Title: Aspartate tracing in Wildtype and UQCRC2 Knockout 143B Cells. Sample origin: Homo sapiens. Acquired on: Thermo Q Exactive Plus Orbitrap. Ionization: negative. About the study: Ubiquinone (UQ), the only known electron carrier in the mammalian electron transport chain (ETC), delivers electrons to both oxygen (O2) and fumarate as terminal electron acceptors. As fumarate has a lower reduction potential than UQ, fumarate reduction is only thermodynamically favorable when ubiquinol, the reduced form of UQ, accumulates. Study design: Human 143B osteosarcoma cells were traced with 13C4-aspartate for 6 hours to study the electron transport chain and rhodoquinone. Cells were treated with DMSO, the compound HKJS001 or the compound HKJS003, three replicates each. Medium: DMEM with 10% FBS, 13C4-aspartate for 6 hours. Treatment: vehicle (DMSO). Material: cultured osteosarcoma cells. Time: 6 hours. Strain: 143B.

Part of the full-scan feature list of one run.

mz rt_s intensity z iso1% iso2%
93.000 52 2.4e4 - - -
125.034 52 2.3e4 - - -
129.037 52 2.3e4 - - -
121.039 53 1.9e5 - - -
209.948 53 5.2e4 - - -
120.055 53 5.2e4 - - -
107.024 53 2.9e4 - - -
113.096 53 2.7e4 - - -
125.899 55 3.7e4 - - -
109.064 55 2.2e4 - - -
157.115 56 8.6e4 - - -
179.070 56 3.1e4 - - -
193.086 56 2.8e4 - - -
201.149 56 2.7e4 - - -
150.055 58 3.1e4 - - -
120.044 58 2.5e4 - - -
197.081 58 2.4e4 - - -
157.185 58 2.2e4 - - -
165.091 59 3.6e4 - - -
97.064 59 2.9e4 - - -
163.075 59 2.7e4 - - -
157.058 59 2.6e4 - - -
138.055 59 2.5e4 - - -
98.948 60 5.8e4 - - -
208.097 60 3.3e4 - - -
105.054 60 2.6e4 - - -
123.007 60 2.4e4 - - -
108.020 62 4.5e4 - - -
128.070 62 3.1e4 - - -
125.898 62 2.6e4 - - -
170.089 62 2.6e4 - - -
178.086 62 2.3e4 - - -
157.141 63 2.3e4 - - -
157.187 63 2.2e4 - - -
157.131 65 4.3e4 - - -
157.102 65 2.7e4 - - -
149.008 65 2.3e4 - - -
126.091 66 3.1e4 - - -
122.060 66 2.3e4 - - -
125.899 68 4.0e4 - - -
105.935 68 3.3e4 - - -
184.097 68 2.8e4 - - -
77.968 69 2.6e4 - - -
152.034 69 2.3e4 - - -
132.867 71 3.7e4 - - -
159.893 71 2.5e4 - - -
260.129 71 2.4e4 - - -
107.035 72 1.4e5 - - -
132.055 72 1.1e5 - - -
120.055 72 4.2e4 - - -
167.034 72 2.2e4 - - -
178.086 72 2.2e4 - - -
108.020 74 5.1e4 - - -
158.128 74 3.7e4 - - -
149.008 74 2.5e4 - - -
127.075 75 1.6e5 - - -
172.957 75 3.0e4 - - -
157.187 75 2.5e4 - - -
672.614 75 5.7e4 - - -
116.034 76 3.6e4 - - -
118.040 76 3.5e4 - - -
195.102 76 3.1e4 - - -
81.044 76 3.0e4 - - -
139.039 76 3.0e4 - - -
138.055 76 2.4e4 - - -
244.985 76 2.3e4 - - -
91.029 78 5.1e4 - - -
140.034 78 2.3e4 - - -
201.149 78 2.3e4 - - -
156.138 78 2.2e4 - - -
99.080 79 2.8e4 - - -
149.096 79 2.6e4 - - -
91.039 79 2.5e4 - - -
130.058 79 2.5e4 - - -
99.019 81 2.5e4 - - -
867.516 84 9.6e4 1 36 -
157.115 84 8.7e4 - - -
911.565 84 7.2e4 - - -
162.957 84 3.2e4 - - -
465.304 84 1.2e5 1 28 -
462.205 84 3.3e4 - - -
788.549 85 1.9e5 1 56 -
746.513 85 1.9e5 - - -
760.513 85 1.9e5 1 45 48
661.439 85 1.8e5 1 54 17
786.530 85 1.7e5 1 46 -
819.518 85 1.6e5 1 35 -
865.503 85 1.5e5 1 69 -
379.753 85 1.1e5 2 44 -
775.549 85 1.1e5 - - -
489.277 85 1.1e5 1 35 -
417.768 85 1.0e5 2 69 -
311.295 85 9.8e4 - - -
863.564 85 9.5e4 - - -
810.532 85 9.2e4 - - -
833.519 85 8.6e4 - - -
416.760 85 8.0e4 2 57 -
773.534 85 7.1e4 - - -
418.776 85 7.0e4 2 48 -
812.546 85 6.3e4 1 68 -
808.512 85 5.8e4 - - -
909.550 85 5.7e4 - - -
707.523 85 5.4e4 - - -
404.760 85 5.4e4 2 79 -
534.262 85 5.3e4 - - -
881.519 85 5.3e4 - - -
736.493 85 3.3e4 - - -
378.745 85 3.0e4 - - -
351.220 85 2.4e4 - - -
535.283 85 2.4e4 - - -
393.768 85 1.4e5 2 35 -
353.215 85 1.2e5 1 20 -
392.761 85 1.1e5 2 49 -
365.342 85 8.8e4 1 31 -
309.280 85 5.0e4 1 21 -
605.376 85 3.7e4 - - -
698.557 85 3.6e4 - - -
475.262 85 3.0e4 - - -
479.337 85 2.5e4 - - -
403.753 85 2.4e4 - - -
507.368 85 2.2e4 - - -
123.901 87 1.5e5 - - -
738.509 87 1.3e5 1 55 -
774.545 87 1.1e5 - - -
599.500 87 8.2e4 - - -
890.554 87 7.3e4 - - -
421.226 87 7.1e4 1 34 -
508.473 87 6.7e4 1 40 -
740.524 87 6.6e4 - - -
772.529 87 6.1e4 - - -
547.283 87 5.6e4 1 42 -
381.246 87 5.5e4 - - -
916.570 87 5.3e4 - - -
125.899 87 5.3e4 - - -
309.222 87 5.3e4 - - -
313.078 87 4.8e4 - - -
116.933 87 4.0e4 - - -
180.991 87 3.4e4 - - -
433.214 87 3.2e4 - - -
343.321 87 3.0e4 - - -
395.262 87 2.7e4 - - -
337.311 87 2.5e4 - - -
597.485 87 2.4e4 - - -
562.520 87 8.6e4 1 39 -
522.488 87 4.2e4 1 47 -
367.231 87 3.9e4 1 38 -
325.204 87 3.6e4 - - -
337.205 87 3.1e4 - - -
892.571 88 1.8e5 1 55 -
790.537 88 1.6e5 1 44 -
840.539 88 1.3e5 1 40 -
303.232 88 8.5e4 - - -
388.252 88 7.4e4 - - -
285.222 88 4.9e4 - - -
329.248 88 4.4e4 - - -
268.236 88 2.5e4 - - -
509.288 88 2.5e4 - - -
538.520 88 5.9e4 1 41 -
309.174 88 5.6e4 - - -
327.233 88 5.1e4 - - -
342.199 88 3.9e4 - - -
307.194 88 3.8e4 - - -
280.236 88 3.5e4 - - -
305.248 88 3.2e4 - - -
600.503 88 3.2e4 - - -
572.481 88 2.7e4 - - -
894.586 90 1.6e5 1 48 -
816.540 90 9.9e4 1 50 -
644.599 90 9.8e4 1 48 -
751.549 90 9.8e4 - - -
852.576 90 9.1e4 1 66 -
724.522 90 5.1e4 - - -
314.168 90 5.1e4 - - -
720.498 90 4.5e4 - - -
337.184 90 4.3e4 - - -
736.529 90 3.7e4 - - -
880.607 90 3.4e4 - - -
381.231 90 2.6e4 - - -
224.027 90 2.6e4 - - -
236.124 90 2.3e4 - - -
646.614 90 8.7e4 1 56 -
697.481 90 6.6e4 - - -
688.492 90 4.7e4 - - -
331.264 90 3.8e4 - - -
564.536 90 3.6e4 - - -
555.272 90 3.4e4 1 40 -
828.577 91 2.0e5 1 49 -
854.592 91 1.4e5 1 51 -
716.524 91 1.4e5 1 39 -
671.466 91 1.3e5 - - -
806.555 91 1.3e5 - - -
239.059 91 1.3e5 - - -
776.560 91 1.0e5 1 50 -
157.116 91 9.8e4 - - -
826.561 91 9.2e4 - - -
114.935 91 8.3e4 - - -
714.508 91 6.4e4 - - -
833.574 91 5.7e4 - - -
156.102 91 3.8e4 - - -
144.065 91 2.5e4 - - -
